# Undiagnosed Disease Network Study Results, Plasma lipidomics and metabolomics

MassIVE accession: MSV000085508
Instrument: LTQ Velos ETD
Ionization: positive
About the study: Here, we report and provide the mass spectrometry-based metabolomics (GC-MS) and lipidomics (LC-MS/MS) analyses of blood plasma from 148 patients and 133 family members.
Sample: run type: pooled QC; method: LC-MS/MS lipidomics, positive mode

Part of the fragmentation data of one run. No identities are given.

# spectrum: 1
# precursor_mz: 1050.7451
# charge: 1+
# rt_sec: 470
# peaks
529.415/999
522.363/963
625.450/319
632.497/315
504.335/153
511.371/144
536.354/73
543.372/63
528.549/34
523.342/30

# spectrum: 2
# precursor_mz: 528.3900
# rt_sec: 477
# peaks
184.073/999
104.107/517
528.394/460
510.382/144
472.126/47
258.110/28
345.326/23

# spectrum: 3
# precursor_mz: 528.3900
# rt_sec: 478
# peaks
510.349/999
184.010/235
472.093/106
511.312/57
471.079/37

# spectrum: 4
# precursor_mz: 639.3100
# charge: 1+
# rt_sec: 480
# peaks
583.249/999
527.186/310
582.246/237
639.311/163
526.183/146
395.092/80
394.089/79
393.086/47
338.027/31
471.123/29
339.029/26
337.023/25
525.180/21

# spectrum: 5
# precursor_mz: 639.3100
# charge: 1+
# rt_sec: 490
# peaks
583.249/999
527.186/294
582.247/225
526.183/157
639.312/136
394.090/75
395.092/72
393.086/39
338.028/33
471.123/29
337.024/28
470.122/20

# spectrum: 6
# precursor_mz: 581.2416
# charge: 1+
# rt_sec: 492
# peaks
581.243/999
525.180/922
393.086/435
337.024/291
469.118/205
239.047/53
147.117/51
295.109/32
184.073/31

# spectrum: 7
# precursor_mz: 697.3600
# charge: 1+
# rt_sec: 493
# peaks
637.301/999
679.544/599
639.411/536
615.192/430
638.371/384
369.229/375
661.155/313
612.471/190
633.415/164
325.290/162
667.567/113
594.162/108
579.446/105
634.146/92
417.144/89
640.476/82
680.537/81
623.320/77
611.774/77
655.695/76
596.473/76
601.474/75
585.200/73
545.297/68
401.243/65
609.229/62
522.253/60
573.574/59
621.553/59
659.428/56
507.374/56
647.561/55
616.344/54
677.406/52
394.340/52
540.186/51

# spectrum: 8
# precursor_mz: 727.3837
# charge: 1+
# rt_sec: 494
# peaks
669.333/999
613.270/733
369.183/329
557.209/135
525.156/87
313.120/70
727.379/55
469.089/55
122.991/45
673.512/42
312.212/36
208.171/35
678.058/34
108.863/33

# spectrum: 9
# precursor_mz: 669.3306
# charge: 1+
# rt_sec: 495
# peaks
369.183/999
613.270/988
557.207/559
669.332/465
313.120/297
181.026/173
283.110/116
245.094/76
501.144/38
383.198/34
339.172/33
227.047/27
189.031/26
353.188/26

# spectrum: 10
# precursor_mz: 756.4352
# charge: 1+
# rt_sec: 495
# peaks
669.332/999
613.270/973
369.183/491
557.207/276
313.120/92
283.110/38
181.026/34
245.094/23

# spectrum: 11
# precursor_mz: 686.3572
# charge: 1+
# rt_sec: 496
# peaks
386.209/999
401.208/772
230.094/249
245.093/214
241.063/117
369.180/110
226.063/103
286.146/85
557.210/80
468.693/62
612.489/61
260.735/55
472.453/55
98.899/53

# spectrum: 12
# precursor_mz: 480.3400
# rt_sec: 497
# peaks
480.345/999
104.107/127
339.290/126
240.100/63
184.074/37
181.026/37
308.295/6
125.000/6

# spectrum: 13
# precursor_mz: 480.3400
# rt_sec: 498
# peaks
462.284/999
339.245/299
240.016/88
104.087/82
180.967/48
184.058/34
419.125/31

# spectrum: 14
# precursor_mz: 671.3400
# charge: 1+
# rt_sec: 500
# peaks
615.276/999
370.186/724
614.272/558
671.338/544
369.183/519
371.189/444
559.213/439
558.210/372
313.120/209
314.124/197
181.026/185
315.126/90
283.110/83
557.207/74
284.113/73
245.094/70
613.268/63
246.098/42
182.030/41
502.147/32
189.032/32
227.048/30
384.202/29
340.176/25
183.030/21
503.149/20
285.116/20

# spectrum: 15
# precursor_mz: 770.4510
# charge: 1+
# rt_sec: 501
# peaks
669.399/999
667.326/132
688.419/65
752.632/61
741.876/54
610.551/41
504.358/36
671.437/32
689.193/30
686.258/28
711.289/26
726.447/26
622.462/25
723.633/25
184.141/24
714.228/23
739.141/21
467.286/21

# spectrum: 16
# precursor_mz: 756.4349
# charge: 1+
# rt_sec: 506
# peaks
669.331/999
613.269/988
369.182/509
557.205/302
184.073/102
313.122/72
283.110/44
574.892/30
156.886/27
171.805/26
276.121/25
652.350/23
241.185/22
627.038/21
453.777/21
530.233/21

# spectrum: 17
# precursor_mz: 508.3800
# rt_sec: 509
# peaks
104.058/999
490.343/288
184.063/154
431.317/77
489.439/69
449.376/57
240.109/39
199.081/33
180.989/31
421.235/27
125.009/27
447.298/26
423.285/25
491.378/20

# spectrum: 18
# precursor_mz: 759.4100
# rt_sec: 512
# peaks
401.209/999
701.358/516
245.094/107
184.073/66
241.062/63
371.198/43
677.403/37
301.156/32
645.301/26
164.921/21
759.411/20

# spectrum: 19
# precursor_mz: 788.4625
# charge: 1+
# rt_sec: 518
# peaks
401.209/999
245.094/192
241.062/123
701.357/98
189.031/54
184.073/44
301.156/32
371.199/32

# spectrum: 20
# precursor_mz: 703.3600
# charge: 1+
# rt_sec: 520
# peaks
402.212/999
403.215/875
401.209/609
245.094/510
246.097/324
241.062/276
189.031/254
242.066/189
247.099/123
190.034/92
243.067/53
703.364/39
191.037/33
302.161/31
301.158/25
372.203/20

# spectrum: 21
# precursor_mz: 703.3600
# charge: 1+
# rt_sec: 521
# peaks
402.176/999
401.210/644
403.147/560
647.298/66
646.256/45
245.039/44
188.956/32
372.233/26
240.976/26
246.055/21
371.137/21

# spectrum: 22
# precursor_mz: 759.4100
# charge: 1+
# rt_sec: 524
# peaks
401.209/999
245.094/154
241.063/112
701.361/102
189.030/44
371.196/38
184.073/36
450.921/28
222.093/27
534.133/26
445.776/26
746.958/24
484.718/23
161.011/23
195.207/22
219.258/20
469.422/20

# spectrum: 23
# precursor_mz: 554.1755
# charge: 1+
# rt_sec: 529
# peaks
537.489/999
536.508/772
465.265/767
522.437/511
535.487/414
371.156/370
524.708/305
525.421/261
495.338/209
412.320/195
496.406/178
518.841/154
392.339/121
511.321/116
523.716/114
521.517/111
509.707/111
478.360/104
483.584/103
507.441/101
467.696/86
519.458/83
468.904/77
428.156/76
413.135/75
177.117/64
494.281/62
510.518/61
394.486/57
409.375/55
421.250/54
416.448/54
253.182/54
273.276/51
327.111/49
388.762/45

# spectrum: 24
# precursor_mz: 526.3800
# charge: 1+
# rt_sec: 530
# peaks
184.073/999
185.077/387
186.078/276
508.367/37
526.378/36
104.107/35

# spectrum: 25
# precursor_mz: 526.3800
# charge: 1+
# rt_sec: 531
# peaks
508.362/999
184.025/707
185.023/329
186.031/222
507.365/92
506.400/30
509.372/22

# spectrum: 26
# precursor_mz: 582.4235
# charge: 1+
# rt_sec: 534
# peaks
526.181/999
524.452/998
564.269/480
565.288/253
525.267/225
497.541/193
573.377/178
546.520/172
500.251/160
498.436/142
461.814/138
283.273/126
574.053/100
371.146/98
523.282/97
527.034/94
494.374/81
479.514/73
537.831/71
341.414/69
465.348/61
477.398/61
480.320/58
184.230/56
284.179/54
410.445/53
396.282/52
255.115/52
506.485/49
522.425/47
435.693/46
547.394/46
437.388/45
470.084/43
481.444/42
552.258/37

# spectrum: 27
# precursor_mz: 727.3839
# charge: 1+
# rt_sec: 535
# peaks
669.357/999
645.265/413
709.502/184
641.494/155
624.175/132
668.394/120
604.532/110
652.489/108
636.949/98
249.044/93
654.627/90
546.506/82
667.459/78
623.250/75
459.038/72
639.430/70
642.469/60
710.463/40
547.200/38
611.459/36
683.287/36
629.311/34
517.311/34
725.053/29
449.384/27
258.262/27
637.625/20

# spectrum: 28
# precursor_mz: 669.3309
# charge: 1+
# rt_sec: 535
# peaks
369.183/999
613.270/929
557.207/527
669.332/390
313.120/327
181.026/191
283.110/117
245.094/82
501.145/44
383.199/35
227.047/34
189.031/31
353.188/30
339.172/27

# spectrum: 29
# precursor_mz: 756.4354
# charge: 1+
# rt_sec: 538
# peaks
613.269/999
669.332/642
369.182/512
557.206/432
313.120/184
283.109/67
181.026/51
245.094/36
383.196/23
501.143/20

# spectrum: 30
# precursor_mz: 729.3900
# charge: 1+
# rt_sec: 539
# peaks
670.420/999
671.395/376
669.390/226
644.343/166
614.391/104
647.303/95
613.321/84
711.491/73
685.344/70
653.316/43
641.331/38
584.365/37
505.310/29
725.347/29
631.628/28
605.594/25
445.339/24
626.487/23
480.329/23
652.412/23

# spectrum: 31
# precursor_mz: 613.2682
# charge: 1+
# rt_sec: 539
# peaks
313.120/999
557.206/802
613.269/365
369.182/296
283.109/133
501.144/84
181.026/84
245.094/83
227.047/56
189.031/53
327.136/31
297.125/29
257.058/24
239.047/20

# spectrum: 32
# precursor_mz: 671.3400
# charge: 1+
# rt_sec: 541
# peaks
615.275/999
370.186/594
671.336/588
559.213/452
371.189/435
369.182/400
614.272/341
558.210/266
314.123/165
181.026/160
313.120/156
315.125/83
283.109/63
284.113/60
557.206/55
182.029/52
245.093/45
246.097/39
285.115/30
189.031/29
613.262/28
502.146/26
183.030/24
384.204/23
503.153/22

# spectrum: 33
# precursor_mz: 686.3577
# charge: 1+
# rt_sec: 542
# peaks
128.954/999
343.221/487
184.074/364
487.278/170
104.107/146
341.206/140
662.432/133
149.859/112
565.958/103
426.347/103
586.313/101
92.078/100
137.954/89

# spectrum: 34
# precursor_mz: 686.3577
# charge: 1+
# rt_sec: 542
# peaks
669.405/999
627.409/508
668.504/452
601.143/431
605.206/323
626.259/289
546.451/275
282.183/269
602.165/255
603.941/249
628.422/191
343.123/161
629.486/127
573.388/127
431.136/126
281.310/124
430.318/124
437.221/124
299.218/111
557.529/105
317.675/95
654.255/90
581.754/89
183.911/88
650.426/88
369.337/85
652.411/84
651.537/82
496.229/79
341.142/75
263.175/74
283.321/73
413.184/66
318.317/65
563.434/64
599.485/61

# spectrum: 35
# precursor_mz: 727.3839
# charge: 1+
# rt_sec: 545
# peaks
669.375/999
645.436/885
668.511/351
471.689/337
655.450/334
709.671/268
642.396/262
621.345/208
671.944/169
654.314/152
646.343/147
573.432/142
667.469/126
687.680/116
710.297/112
342.399/107
449.210/105
555.191/75
640.213/75
452.915/73
607.395/73
451.105/73
684.481/72
344.684/71
575.515/67
548.337/60
563.518/58
371.361/58
609.384/57
610.133/56
183.990/53
433.202/41

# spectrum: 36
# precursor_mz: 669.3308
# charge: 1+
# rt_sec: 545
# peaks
369.182/999
613.269/942
557.206/551
669.331/374
313.120/303
181.026/175
283.110/118
245.094/73
501.144/42
383.198/39
195.042/36
189.031/32
227.047/30
353.186/27
339.172/21

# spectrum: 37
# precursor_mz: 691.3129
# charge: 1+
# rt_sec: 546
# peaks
691.312/999
184.073/511
185.077/38
125.000/10

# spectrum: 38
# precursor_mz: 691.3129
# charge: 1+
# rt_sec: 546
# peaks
184.038/999
546.412/326
606.270/132
673.441/117
609.245/115
185.070/85
548.326/84
674.463/63
413.238/59
592.627/50
631.562/50
593.647/47
659.419/46
633.511/44
635.551/40
672.369/36
588.048/30
632.459/30
661.464/27
645.643/24
571.743/23

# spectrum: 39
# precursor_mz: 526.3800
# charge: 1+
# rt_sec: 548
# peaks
184.073/999
104.107/396
185.077/373
526.378/235
186.078/232
105.110/114
508.367/108
507.365/39

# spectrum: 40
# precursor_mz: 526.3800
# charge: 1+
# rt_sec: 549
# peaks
507.364/999
508.269/352
184.018/246
185.009/74
506.734/39
